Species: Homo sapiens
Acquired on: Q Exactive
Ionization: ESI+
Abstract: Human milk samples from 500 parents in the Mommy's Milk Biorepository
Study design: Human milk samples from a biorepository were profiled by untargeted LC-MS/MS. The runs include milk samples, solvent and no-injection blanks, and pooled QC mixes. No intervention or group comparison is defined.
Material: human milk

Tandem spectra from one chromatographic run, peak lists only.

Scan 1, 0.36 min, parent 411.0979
mz 69.0450 intens 6
mz 101.0086 intens 10
mz 143.0190 intens 23
mz 155.0190 intens 7
mz 169.0348 intens 25
mz 185.0297 intens 11
mz 187.0455 intens 12
mz 197.0294 intens 8
mz 245.0509 intens 100
mz 246.0528 intens 25
mz 247.0487 intens 6
mz 263.0614 intens 92
mz 264.0638 intens 17
mz 305.0720 intens 60
mz 306.0739 intens 16
mz 365.0941 intens 7
mz 383.1048 intens 6
mz 411.0985 intens 9

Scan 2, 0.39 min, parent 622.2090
mz 86.0967 intens 3
mz 104.1071 intens 31
mz 221.0188 intens 41
mz 280.0923 intens 100
mz 281.0957 intens 6

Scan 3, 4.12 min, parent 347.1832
mz 80.9481 intens 28
mz 82.9450 intens 7
mz 89.9642 intens 5
mz 90.9768 intens 6
mz 113.0597 intens 10
mz 123.0684 intens 5
mz 146.8215 intens 5
mz 261.1465 intens 13
mz 295.2278 intens 9
mz 311.9449 intens 5
mz 347.1833 intens 100

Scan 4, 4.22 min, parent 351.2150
mz 62.9083 intens 2
mz 80.9482 intens 15
mz 90.9767 intens 10
mz 115.8669 intens 3
mz 124.0256 intens 2
mz 151.0966 intens 5
mz 158.9640 intens 6
mz 161.1957 intens 3
mz 165.0168 intens 3
mz 195.0992 intens 12
mz 216.9225 intens 3
mz 234.1881 intens 3
mz 251.1255 intens 11
mz 313.0078 intens 3
mz 351.2148 intens 100

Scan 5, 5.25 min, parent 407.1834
mz 80.9481 intens 11
mz 86.9443 intens 6
mz 91.8919 intens 11
mz 111.9763 intens 6
mz 116.8447 intens 6
mz 118.1305 intens 6
mz 141.9876 intens 6
mz 187.7839 intens 8
mz 294.2591 intens 7
mz 341.2069 intens 13
mz 347.9038 intens 8
mz 407.1830 intens 100

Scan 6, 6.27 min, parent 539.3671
mz 133.0861 intens 5
mz 191.1183 intens 5
mz 245.1651 intens 24
mz 246.1685 intens 8
mz 261.1602 intens 6
mz 265.1186 intens 7
mz 265.1913 intens 5
mz 289.1548 intens 6
mz 290.1401 intens 6
mz 293.1865 intens 10
mz 317.1499 intens 25
mz 318.1534 intens 9
mz 321.1813 intens 100
mz 322.1845 intens 22
mz 335.1612 intens 15
mz 339.1920 intens 5
mz 367.2595 intens 5
mz 395.2542 intens 27

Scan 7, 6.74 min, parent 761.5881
mz 60.0813 intens 3
mz 86.0966 intens 11
mz 124.9999 intens 5
mz 184.0735 intens 100
mz 185.0769 intens 12
mz 186.0777 intens 2

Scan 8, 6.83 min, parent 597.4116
mz 151.0392 intens 5
mz 179.0341 intens 28
mz 202.1228 intens 8
mz 206.0814 intens 6
mz 228.1024 intens 9
mz 230.1179 intens 100
mz 231.1216 intens 16
mz 232.1341 intens 14
mz 258.1124 intens 7
mz 274.1076 intens 10
mz 276.1235 intens 39
mz 302.1027 intens 32
mz 303.1058 intens 7
mz 304.1184 intens 6
mz 320.1127 intens 9
mz 322.1289 intens 14
mz 332.1859 intens 15
mz 376.1759 intens 8

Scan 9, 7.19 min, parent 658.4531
mz 187.0755 intens 59
mz 215.0704 intens 100
mz 217.0861 intens 26
mz 219.0654 intens 48
mz 233.0811 intens 65
mz 235.0967 intens 23
mz 243.0654 intens 34
mz 261.0760 intens 50
mz 263.0917 intens 45
mz 275.1280 intens 26
mz 279.0865 intens 30
mz 289.1436 intens 80
mz 307.0815 intens 40
mz 317.1386 intens 69
mz 325.0920 intens 24
mz 335.1492 intens 25
mz 363.2170 intens 24
mz 391.2119 intens 43

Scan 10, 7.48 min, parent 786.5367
mz 181.0498 intens 22
mz 184.0736 intens 33
mz 241.0862 intens 30
mz 259.0969 intens 20
mz 269.0812 intens 49
mz 287.0918 intens 50
mz 289.1075 intens 23
mz 315.0866 intens 84
mz 317.1026 intens 18
mz 333.0973 intens 100
mz 334.1008 intens 19
mz 351.1079 intens 41
mz 361.0923 intens 29
mz 371.1494 intens 20
mz 379.1029 intens 60
mz 389.1600 intens 44
mz 435.1654 intens 26
mz 445.2226 intens 27

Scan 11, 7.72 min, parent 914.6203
mz 181.0495 intens 21
mz 219.0658 intens 22
mz 267.1019 intens 28
mz 295.0970 intens 57
mz 313.1071 intens 33
mz 315.1234 intens 23
mz 323.0918 intens 49
mz 341.1022 intens 70
mz 343.1186 intens 24
mz 359.1131 intens 35
mz 369.0979 intens 34
mz 387.1080 intens 100
mz 388.1116 intens 24
mz 397.1647 intens 29
mz 405.1187 intens 39
mz 433.1135 intens 25
mz 443.1704 intens 41
mz 451.1235 intens 32

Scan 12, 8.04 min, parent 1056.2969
mz 73.0471 intens 39
mz 91.0575 intens 100
mz 149.0450 intens 47
mz 167.0557 intens 62
mz 221.0846 intens 56
mz 222.0851 intens 13
mz 225.0433 intens 59
mz 239.0953 intens 72
mz 240.0961 intens 18
mz 281.0515 intens 13
mz 285.0105 intens 25
mz 299.0621 intens 80
mz 300.0620 intens 31
mz 301.0583 intens 19
mz 355.0707 intens 66
mz 356.0706 intens 29
mz 357.0685 intens 15
mz 359.0292 intens 24
